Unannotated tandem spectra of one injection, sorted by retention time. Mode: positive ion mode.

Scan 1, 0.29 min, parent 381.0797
203.0532 (100) | 200.0443 (33) | 191.0405 (23) | 155.0261 (17) | 161.0294 (16) | 173.0297 (13) | 381.0785 (13) | 219.0180 (13) | 143.0192 (10) | 127.0397 (10) | 189.0097 (9) | 201.0541 (9) | 201.0128 (9) | 158.9972 (8) | 146.0239 (8) | 177.0082 (7) | 170.0320 (7) | 204.0539 (7)

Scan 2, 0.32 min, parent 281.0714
98.9763 (100) | 158.9963 (91) | 110.9757 (76) | 170.9965 (57) | 177.0084 (51) | 219.0177 (46) | 189.0074 (38) | 128.9856 (35) | 131.9615 (35) | 116.9871 (35) | 132.9595 (26) | 144.9818 (20) | 128.0228 (20) | 143.0029 (20) | 97.0288 (19) | 119.0181 (19) | 173.9720 (19) | 174.9673 (19)

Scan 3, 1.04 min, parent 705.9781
644.0107 (100) | 705.9762 (31) | 602.0258 (16) | 645.0087 (12) | 685.9845 (6) | 603.0215 (5) | 646.0232 (3) | 622.0329 (3)

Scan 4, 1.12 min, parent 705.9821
644.0107 (100) | 705.9830 (37) | 602.0173 (16) | 645.0159 (8) | 622.0270 (7) | 685.9788 (5) | 582.0209 (3)

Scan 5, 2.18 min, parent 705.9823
644.0108 (100) | 705.9807 (29) | 645.0145 (15) | 602.0253 (13) | 685.9777 (4) | 603.0251 (4) | 646.0240 (4) | 643.9388 (4) | 622.0316 (3)

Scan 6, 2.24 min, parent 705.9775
644.0113 (100) | 705.9836 (28) | 645.0106 (15) | 602.0175 (14) | 685.9856 (3) | 582.0224 (3) | 622.0270 (3)

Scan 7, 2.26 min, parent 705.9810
644.0120 (100) | 705.9833 (32) | 602.0225 (21) | 645.0198 (12) | 685.9798 (5) | 84.9607 (3)

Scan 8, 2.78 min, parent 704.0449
644.0083 (100) | 602.0209 (13) | 645.0127 (12) | 643.9427 (5) | 685.9902 (4) | 582.0209 (4)

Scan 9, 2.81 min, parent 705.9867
644.0123 (100) | 705.9784 (27) | 645.0165 (13) | 602.0231 (10) | 622.0367 (5) | 685.9737 (4) | 643.9057 (3)

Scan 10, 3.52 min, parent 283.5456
153.0192 (100) | 226.9857 (19) | 208.9777 (15) | 244.9968 (14) | 263.0096 (12) | 198.9926 (8) | 190.9665 (8) | 249.1573 (7) | 154.0197 (7) | 237.1525 (7) | 219.1473 (6) | 253.0847 (5) | 125.0230 (5) | 267.1707 (4) | 225.0917 (4) | 177.1387 (4) | 143.0321 (4) | 162.9701 (4)

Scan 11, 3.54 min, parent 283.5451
153.0190 (100) | 226.9879 (18) | 249.1594 (15) | 154.0241 (13) | 225.0904 (12) | 190.9637 (9) | 208.9742 (9) | 137.0600 (8) | 182.9970 (8) | 193.1367 (7) | 248.0228 (7) | 219.1509 (7) | 263.0076 (7) | 237.1599 (7) | 125.0215 (6) | 143.0312 (6) | 253.0867 (6) | 265.1541 (6)

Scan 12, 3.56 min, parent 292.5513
153.0184 (100) | 226.9858 (13) | 263.0092 (12) | 244.9962 (12) | 208.9760 (8) | 237.0298 (7) | 164.9872 (6) | 219.0218 (6) | 154.0233 (6) | 123.0449 (5) | 128.9893 (4) | 190.9616 (4) | 149.0620 (4) | 201.0078 (4)

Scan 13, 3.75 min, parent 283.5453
153.0192 (100) | 226.9874 (18) | 263.0070 (18) | 208.9755 (14) | 244.9970 (13) | 190.9660 (10) | 154.0235 (9) | 143.0351 (7) | 201.0080 (7) | 164.9881 (6) | 98.9770 (5) | 180.9796 (4) | 182.9939 (4) | 198.9900 (3) | 247.1431 (3) | 125.0242 (3)

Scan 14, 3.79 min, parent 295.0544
153.0192 (100) | 208.9763 (21) | 244.9978 (20) | 226.9863 (20) | 263.0089 (20) | 154.0233 (12) | 190.9655 (10) | 201.0069 (6) | 279.1695 (6) | 164.9857 (5) | 221.0349 (4) | 182.9959 (4) | 185.0127 (4) | 180.9810 (3) | 191.1509 (3)

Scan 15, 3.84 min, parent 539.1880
539.1891 (100) | 175.0377 (27) | 153.0196 (6) | 491.1637 (3) | 313.1013 (2) | 176.0455 (2)

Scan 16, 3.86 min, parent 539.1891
539.1897 (100) | 175.0372 (24) | 176.0386 (3) | 137.0611 (3) | 153.0209 (2) | 189.0512 (1)

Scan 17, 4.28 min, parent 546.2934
302.1989 (100) | 546.2944 (43) | 284.1862 (21) | 303.2008 (20) | 359.1822 (8) | 245.0710 (8) | 192.0885 (7) | 263.0845 (7) | 174.0770 (7) | 357.1635 (6) | 211.0955 (6) | 227.0638 (5) | 357.1335 (5) | 355.1512 (4) | 428.2351 (4) | 137.0600 (4) | 357.0984 (4) | 415.1597 (3)

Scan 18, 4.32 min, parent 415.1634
245.0692 (100) | 263.0806 (63) | 227.0588 (57) | 209.0480 (15) | 246.0718 (9) | 264.0845 (8) | 415.1629 (5) | 228.0605 (5) | 171.0347 (4) | 189.0429 (3) | 137.0601 (3)

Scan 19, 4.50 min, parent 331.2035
331.2084 (100) | 329.1971 (14) | 314.1737 (11) | 283.0901 (8) | 301.0990 (8) | 167.0683 (6) | 247.0844 (5) | 147.0781 (5) | 239.0956 (5) | 315.1756 (5) | 229.0755 (5) | 149.0947 (4) | 227.0647 (4) | 255.0981 (4) | 233.0708 (4) | 245.0700 (3)

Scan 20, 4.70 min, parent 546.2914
302.1975 (100) | 546.2928 (35) | 303.2002 (21) | 284.1876 (8) | 192.0871 (4) | 174.0773 (4) | 339.1231 (4) | 167.0713 (3)

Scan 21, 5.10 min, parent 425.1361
149.0598 (100) | 150.0674 (92) | 137.0605 (89) | 386.1204 (88) | 395.1262 (87) | 133.0277 (70) | 377.1161 (60) | 147.0446 (56) | 151.0750 (49) | 167.0708 (46) | 162.0677 (45) | 119.0488 (43) | 241.0407 (43) | 124.0537 (41) | 165.0539 (39) | 179.0700 (36) | 131.0487 (35) | 181.0495 (30)

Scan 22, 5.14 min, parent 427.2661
427.2679 (100) | 425.2518 (19) | 137.0622 (15) | 149.0584 (13) | 324.1372 (9) | 425.2127 (8) | 151.0727 (8) | 133.0298 (8) | 179.0714 (6) | 150.0670 (6) | 311.0817 (5) | 416.0742 (4) | 228.0276 (4) | 293.0714 (4) | 161.0590 (4) | 395.1331 (4) | 147.0465 (4) | 162.0660 (4)

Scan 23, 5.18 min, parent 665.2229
440.1443 (100) | 665.2211 (62) | 441.1508 (34) | 191.0690 (14) | 349.2014 (9) | 167.0715 (7) | 443.1021 (6) | 137.0617 (6) | 431.0994 (6) | 253.0689 (6) | 425.1351 (5) | 287.0906 (5) | 386.1234 (5) | 209.0837 (5) | 401.1168 (5) | 175.0754 (5) | 367.2103 (5) | 481.6553 (5)

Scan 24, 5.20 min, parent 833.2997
833.2995 (100) | 831.2819 (17) | 175.0367 (15) | 205.0464 (8) | 453.1552 (4) | 636.2184 (3) | 635.2074 (2) | 439.1325 (2) | 167.0688 (2) | 355.1155 (2) | 637.2236 (2) | 176.0411 (1) | 415.1291 (1) | 429.1523 (1) | 605.2053 (1) | 441.1572 (1) | 207.0643 (1) | 440.1495 (1)

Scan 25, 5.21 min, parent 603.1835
408.1194 (100) | 410.1344 (88) | 603.1846 (52) | 409.1196 (29) | 349.2010 (22) | 411.1394 (17) | 393.0970 (17) | 313.1425 (13) | 378.1089 (9) | 395.1103 (8) | 201.0488 (7) | 377.0999 (6) | 189.0537 (6) | 385.1260 (5) | 428.1518 (5) | 387.1396 (5) | 351.2151 (5) | 355.1198 (5)

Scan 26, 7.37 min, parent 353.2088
353.2084 (100) | 337.2077 (11) | 319.1983 (4) | 288.4838 (3)

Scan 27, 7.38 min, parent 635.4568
337.2054 (100) | 319.1930 (43) | 355.2157 (34) | 338.2060 (23) | 353.2013 (11) | 320.1963 (10) | 373.2254 (9) | 351.1819 (8) | 369.1975 (7) | 352.1850 (6) | 333.1743 (4) | 341.2002 (4) | 171.1155 (4) | 253.1947 (4) | 339.1895 (4) | 633.3566 (4) | 633.4007 (4) | 370.2026 (3)

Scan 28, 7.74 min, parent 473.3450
473.3450 (100) | 187.1117 (61) | 188.1158 (13) | 327.2352 (9) | 95.0855 (8) | 245.1539 (7) | 281.2238 (7) | 257.1591 (6) | 470.3217 (5) | 471.3341 (5)

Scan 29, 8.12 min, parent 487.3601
487.3614 (100) | 485.2838 (9) | 485.3224 (8) | 95.0864 (6) | 187.1119 (6) | 209.0841 (5) | 437.2212 (5)

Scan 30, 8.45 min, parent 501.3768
501.3763 (100) | 499.3763 (15) | 158.9644 (5)

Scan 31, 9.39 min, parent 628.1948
355.0702 (100) | 223.0633 (54) | 299.0609 (46) | 285.0099 (36) | 356.0706 (36) | 225.0426 (24) | 359.0284 (24) | 371.1004 (23) | 357.0673 (16) | 281.0511 (15) | 224.0638 (13) | 300.0618 (13) | 266.9998 (12) | 429.0892 (11) | 286.0094 (11) | 372.1004 (9) | 73.0472 (9) | 297.0822 (9)

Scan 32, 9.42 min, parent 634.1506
634.1489 (100) | 357.0701 (61) | 358.0654 (54) | 225.0613 (41) | 223.0637 (37) | 356.0680 (37) | 299.0624 (30) | 287.0034 (28) | 355.0728 (22) | 224.0652 (22) | 631.4532 (22) | 359.0630 (21) | 361.0262 (19) | 374.0945 (18) | 319.2268 (17) | 300.0634 (15) | 226.9539 (15) | 288.0077 (15)

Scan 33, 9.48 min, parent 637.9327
87.0455 (100) | 635.1569 (58) | 635.4289 (53) | 636.1495 (51) | 226.9503 (27) | 617.9110 (25) | 133.0890 (23) | 617.3986 (22)

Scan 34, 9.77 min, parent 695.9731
87.0446 (100) | 135.9120 (15) | 675.4485 (15) | 117.0914 (13) | 184.8931 (12) | 693.4807 (12)

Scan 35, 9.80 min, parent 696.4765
87.0445 (100) | 203.1284 (20) | 675.9553 (19) | 417.2409 (16) | 675.4419 (15) | 676.4571 (13) | 158.9657 (13) | 233.1734 (11)

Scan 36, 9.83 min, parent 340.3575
340.3578 (100) | 88.0759 (11)

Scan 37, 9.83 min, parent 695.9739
87.0436 (100) | 203.1263 (36) | 675.4414 (25) | 285.8188 (20) | 117.0931 (20)

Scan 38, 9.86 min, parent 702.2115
355.0698 (100) | 223.0636 (55) | 299.0618 (44) | 359.0290 (40) | 698.9529 (37) | 356.0696 (30) | 285.0104 (30) | 371.1000 (24) | 429.0898 (21) | 341.0193 (20) | 357.0683 (19) | 225.0438 (18) | 699.4523 (17) | 281.0525 (16) | 297.0803 (15) | 300.0641 (14) | 360.0301 (13) | 430.0857 (12)

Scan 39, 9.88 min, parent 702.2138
355.0692 (100) | 223.0636 (60) | 299.0608 (49) | 359.0281 (36) | 371.1012 (32) | 698.9555 (31) | 285.0098 (30) | 356.0692 (29) | 429.0884 (20) | 225.0437 (19) | 357.0682 (18) | 360.0271 (17) | 297.0842 (16) | 341.0178 (14) | 281.0492 (14) | 699.4574 (14) | 149.0459 (11) | 224.0627 (10)

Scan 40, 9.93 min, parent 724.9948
87.0452 (100) | 145.0846 (17) | 704.9656 (12) | 203.1273 (11) | 704.4774 (10) | 184.8918 (10)

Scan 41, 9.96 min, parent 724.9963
87.0444 (100) | 203.1286 (26) | 117.0914 (16) | 145.0839 (10) | 704.4755 (9) | 157.1239 (8) | 707.4648 (8)

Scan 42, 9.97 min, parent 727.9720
727.9756 (100) | 87.0441 (36) | 704.4657 (12) | 203.1261 (9) | 705.4531 (9) | 145.0876 (7) | 229.1433 (6) | 725.1427 (6) | 184.8899 (6) | 725.8250 (6)

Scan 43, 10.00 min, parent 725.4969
87.0450 (100) | 200.1240 (39) | 203.1288 (26) | 725.4966 (24) | 145.0883 (21) | 291.2171 (20) | 233.1739 (20)

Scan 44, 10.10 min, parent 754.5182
87.0449 (100) | 203.1261 (33) | 117.0905 (22) | 200.1216 (16) | 233.1794 (12)

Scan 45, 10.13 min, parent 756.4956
756.4968 (100) | 87.0442 (30) | 203.1277 (10) | 733.9927 (5) | 733.4996 (4) | 200.1184 (3) | 261.1696 (3) | 754.4993 (3)

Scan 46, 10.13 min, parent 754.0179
87.0460 (100) | 203.1325 (73) | 117.0893 (51) | 319.2104 (21)

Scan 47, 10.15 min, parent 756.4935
756.4954 (100) | 87.0443 (28) | 203.1259 (6) | 200.1246 (4) | 533.3453 (4) | 733.4913 (4)

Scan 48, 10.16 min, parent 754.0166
87.0435 (100) | 175.1317 (32) | 203.1279 (32) | 117.0906 (30) | 733.4867 (26) | 751.4073 (25)

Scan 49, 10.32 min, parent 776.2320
355.0695 (100) | 299.0616 (52) | 356.0705 (43) | 359.0272 (38) | 371.1031 (36) | 223.0632 (34) | 281.0529 (20) | 357.0692 (20) | 285.0107 (19) | 429.0905 (17) | 360.0280 (14) | 300.0601 (13) | 341.0169 (13) | 372.1013 (12) | 225.0457 (12) | 373.0957 (12) | 297.0829 (11) | 430.0907 (10)

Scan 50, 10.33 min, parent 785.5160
785.5117 (100) | 783.1907 (35) | 782.1934 (30) | 87.0432 (20) | 203.1272 (9) | 200.1210 (8) | 783.5364 (6) | 783.0403 (6) | 261.1676 (6)

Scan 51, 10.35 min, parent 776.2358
355.0703 (100) | 223.0648 (43) | 359.0287 (39) | 299.0628 (35) | 371.1028 (33) | 356.0698 (31) | 357.0679 (20) | 429.0916 (17) | 281.0510 (16) | 285.0096 (15) | 297.0816 (13) | 372.1023 (12) | 360.0332 (12) | 341.0211 (11) | 445.1164 (11) | 430.0873 (11) | 225.0420 (11) | 149.0442 (9)

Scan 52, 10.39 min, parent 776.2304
355.0705 (100) | 371.1027 (46) | 223.0638 (36) | 356.0694 (34) | 299.0603 (32) | 359.0255 (27) | 285.0092 (25) | 429.0889 (23) | 357.0668 (20) | 300.0622 (20) | 281.0533 (18) | 445.1221 (14) | 341.0171 (13) | 430.0886 (12) | 297.0822 (11) | 225.0402 (10) | 372.1052 (10) | 342.0164 (9)

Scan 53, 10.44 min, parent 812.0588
87.0444 (100) | 203.1268 (27) | 117.0908 (17) | 158.9642 (13) | 229.1389 (10) | 649.4227 (10)

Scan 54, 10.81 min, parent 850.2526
355.0687 (100) | 371.1017 (39) | 299.0621 (36) | 356.0714 (33) | 359.0284 (31) | 429.0859 (27) | 223.0620 (20) | 357.0670 (17) | 372.1000 (13) | 360.0289 (13) | 285.0074 (13) | 445.1198 (12) | 281.0494 (11) | 297.0835 (10) | 430.0877 (10) | 373.0942 (9) | 341.0166 (9) | 167.0544 (9)

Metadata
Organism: Mus musculus
MS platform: maXis
Preparation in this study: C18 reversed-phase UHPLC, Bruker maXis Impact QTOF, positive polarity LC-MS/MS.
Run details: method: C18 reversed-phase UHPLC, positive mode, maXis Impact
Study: SEED - Role of type I and type II natural killer T (NKT) cells in NASH (Non-alcoholic steatohepatitis)
Keywords: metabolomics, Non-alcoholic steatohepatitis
